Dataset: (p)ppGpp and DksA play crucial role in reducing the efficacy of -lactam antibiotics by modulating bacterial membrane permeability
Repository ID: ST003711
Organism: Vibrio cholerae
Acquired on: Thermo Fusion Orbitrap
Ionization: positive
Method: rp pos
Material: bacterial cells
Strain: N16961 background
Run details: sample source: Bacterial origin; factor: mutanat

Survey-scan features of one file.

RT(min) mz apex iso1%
12.93 162.991 4.2e4 -
12.93 165.091 1.7e4 -
12.93 183.102 9.8e3 -
12.93 116.017 6.4e3 -
12.93 115.039 5.0e3 -
12.93 173.080 4.8e3 -
12.93 128.115 4.7e3 -
12.93 145.086 4.7e3 -
12.93 215.201 4.2e3 -
12.96 242.220 5.4e3 -
12.96 520.139 5.4e3 -
12.96 341.305 5.1e3 -
12.96 270.251 4.4e3 -
12.99 129.055 6.5e3 -
12.99 141.055 4.2e3 -
12.99 392.288 3.4e3 -
13.02 203.107 6.0e3 -
13.02 393.298 4.6e3 -
13.02 165.139 4.3e3 -
13.02 173.985 3.7e3 -
13.05 279.272 5.8e3 -
13.05 115.039 5.3e3 -
13.05 229.143 4.2e3 -
13.05 95.061 4.0e3 -
13.05 139.139 3.9e3 -
13.05 133.966 3.3e3 -
13.08 158.081 4.4e3 -
13.11 257.211 4.6e3 -
13.11 225.148 3.6e3 -
13.14 139.050 4.7e3 -
13.14 307.112 4.5e3 -
13.14 195.102 4.4e3 -
13.17 162.991 3.5e4 -
13.17 171.102 8.1e3 -
13.17 143.082 4.5e3 -
13.17 179.104 4.1e3 -
13.23 148.976 3.0e4 -
13.23 86.105 5.7e3 -
13.23 142.086 3.7e3 -
13.25 431.086 4.8e3 -
13.25 141.066 4.7e3 -
13.25 104.071 4.6e3 -
13.25 345.195 4.6e3 -
13.25 100.084 4.3e3 -
13.29 115.039 5.5e3 -
13.29 111.055 4.3e3 -
13.29 189.164 3.9e3 -
13.32 129.066 4.5e3 -
13.32 464.131 4.3e3 -
13.32 191.179 4.2e3 -
13.32 221.117 3.8e3 -
13.32 293.288 3.5e3 -
13.35 359.211 4.2e3 -
13.35 191.128 4.0e3 -
13.38 165.091 2.1e4 -
13.38 430.089 5.2e3 -
13.38 189.001 4.4e3 -
13.38 88.039 4.0e3 -
13.41 115.039 6.7e3 -
13.41 265.216 4.5e3 -
13.41 217.159 4.0e3 -
13.41 166.987 3.5e3 -
13.41 181.084 3.4e3 -
13.44 126.055 5.4e3 -
13.44 197.117 4.2e3 -
13.44 100.039 3.9e3 -
13.44 133.966 3.4e3 -
13.47 174.076 4.5e3 -
13.47 251.237 4.5e3 -
13.47 177.127 3.6e3 -
13.49 449.122 5.5e3 -
13.49 112.076 4.8e3 -
13.49 113.023 4.4e3 -
13.49 253.180 3.7e3 -
13.49 226.159 3.5e3 -
13.52 165.091 2.5e4 -
13.52 236.209 4.0e3 -
13.52 369.352 3.7e3 -
13.55 148.976 3.4e4 -
13.55 299.126 6.8e3 -
13.55 159.113 5.8e3 -
13.55 375.101 4.4e3 -
13.55 173.080 4.4e3 -
13.55 373.081 4.3e3 -
13.55 431.068 3.9e3 -
13.55 667.177 3.9e3 -
13.55 163.075 3.7e3 -
13.55 428.382 3.5e3 -
13.58 118.094 4.9e3 -
13.58 179.106 4.4e3 -
13.58 145.035 3.9e3 -
13.61 221.084 3.9e3 -
13.64 162.991 3.0e4 -
13.64 334.144 4.0e3 -
13.67 203.107 4.7e3 -
13.70 165.091 2.8e4 -
13.70 132.998 3.3e3 -
13.73 214.188 4.2e3 -
13.76 469.099 6.3e3 -
13.76 278.233 5.6e3 -
13.76 239.076 4.8e3 -
13.79 278.183 4.5e3 -
13.82 162.991 2.7e4 -
13.82 362.139 3.2e3 -
13.88 167.069 3.7e3 -
